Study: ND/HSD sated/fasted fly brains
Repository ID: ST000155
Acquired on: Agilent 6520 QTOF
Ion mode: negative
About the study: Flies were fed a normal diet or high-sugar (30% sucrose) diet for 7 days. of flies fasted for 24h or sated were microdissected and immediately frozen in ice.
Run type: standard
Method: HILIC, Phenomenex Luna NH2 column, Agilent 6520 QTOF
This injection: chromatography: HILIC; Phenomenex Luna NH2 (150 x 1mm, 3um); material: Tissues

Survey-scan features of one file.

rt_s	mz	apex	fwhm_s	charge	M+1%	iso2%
385	199.170	1.4e3	21	-	-	-
385	983.995	1.3e3	122	-	-	-
390	186.973	1.3e3	64	-	-	-
392	303.232	1.4e3	15	-	-	-
393	208.071	2.0e3	214	-	-	-
396	247.042	3.1e3	51	-	-	-
398	213.185	1.6e3	23	-	-	-
398	135.970	1.2e3	34	-	-	-
400	301.215	1.3e3	26	-	-	-
407	299.201	6.4e3	36	1	27	-
409	193.053	2.1e3	304	-	-	-
410	249.026	2.1e3	20	-	-	-
410	171.139	1.2e3	12	-	-	-
412	177.040	1.2e3	26	-	-	-
415	143.107	1.6e3	170	-	-	-
424	249.029	2.3e3	14	-	-	-
426	119.036	1.6e4	266	-	-	-
427	199.170	3.4e3	41	1	14	-
427	1034.990	1.8e3	174	-	-	-
427	285.046	1.4e3	188	-	-	-
427	192.902	1.3e3	65	-	-	-
429	207.069	1.2e4	495	-	-	-
451	194.904	1.2e3	28	-	-	-
460	210.925	3.4e3	169	-	-	-
462	116.962	1.2e3	82	-	-	-
465	261.058	1.3e3	100	-	-	-
471	285.045	1.3e3	30	-	-	-
472	293.175	1.4e3	11	-	-	-
486	285.100	2.7e3	136	-	-	-
487	119.976	1.6e3	18	-	-	-
489	336.897	1.2e3	132	-	-	-
490	171.138	4.5e3	20	-	-	-
490	194.904	1.2e3	29	-	-	-
491	174.955	2.2e3	185	-	-	-
493	249.029	2.1e3	26	-	-	-
493	139.007	1.9e3	14	-	-	-
501	177.040	1.7e3	52	-	-	-
506	155.946	1.5e3	378	-	-	-
506	315.253	1.2e3	18	-	-	-
508	285.046	1.4e3	59	-	-	-
512	194.904	1.2e3	22	-	-	-
513	175.043	1.9e4	471	-	-	-
513	157.123	7.6e3	14	-	-	-
514	288.909	2.8e3	277	-	-	-
514	233.923	1.9e3	70	-	-	-
518	172.957	1.9e4	427	-	-	-
518	286.911	6.1e3	249	-	-	-
520	253.018	1.3e3	38	-	-	-
521	156.946	1.3e3	42	-	-	-
522	174.955	2.0e3	218	-	-	-
524	234.922	1.7e3	65	-	-	-
524	192.903	1.4e3	161	-	-	-
526	249.030	2.1e3	9	-	-	-
530	194.935	1.4e3	15	-	-	-
533	143.107	3.6e3	19	1	12	-
533	173.957	2.6e3	393	-	-	-
536	156.945	1.3e3	86	-	-	-
538	110.975	3.3e3	9	-	-	-
539	176.044	3.0e3	302	-	-	-
539	194.938	1.2e3	30	-	-	-
542	136.936	3.4e3	409	-	-	-
544	364.890	1.7e3	24	-	-	-
546	270.882	1.9e3	197	-	-	-
554	313.931	1.7e3	13	-	-	-
555	313.928	1.4e3	20	-	-	-
555	61.989	1.4e3	17	-	-	-
555	177.039	1.2e3	29	-	-	-
571	210.922	2.4e3	49	-	-	-
588	194.939	1.2e3	8	-	-	-
592	210.924	2.4e3	28	-	-	-
594	270.883	1.5e3	41	-	-	-
599	364.888	1.9e3	122	-	-	-
600	194.936	1.4e3	44	-	-	-
602	194.932	1.3e3	9	-	-	-
604	242.175	5.2e3	13	1	18	-
611	285.100	1.9e3	75	-	-	-
616	210.923	2.4e3	68	-	-	-
619	233.047	1.2e3	10	-	-	-
626	249.029	2.1e3	71	-	-	-
626	285.103	1.5e3	11	-	-	-
628	232.924	1.0e4	126	-	-	-
629	325.018	1.9e3	108	-	-	-
631	208.071	1.3e3	67	-	-	-
635	247.042	3.7e3	122	-	-	-
639	310.901	2.1e3	127	-	-	-
639	1034.991	1.5e3	43	-	-	-
642	233.924	2.1e3	121	-	-	-
642	270.881	1.6e3	20	-	-	-
649	121.029	1.8e3	15	-	-	-
649	234.922	1.6e3	76	-	-	-
653	292.891	3.0e3	360	-	-	-
653	194.937	1.6e3	47	-	-	-
660	132.936	1.9e3	359	-	-	-
660	249.030	1.9e3	20	-	-	-
672	141.016	2.0e3	66	-	-	-
675	1030.013	1.7e3	44	-	-	-
675	691.975	1.6e3	20	-	-	-
676	194.938	1.5e3	12	-	-	-
680	325.021	1.5e3	28	-	-	-
681	288.912	2.1e3	8	-	-	-
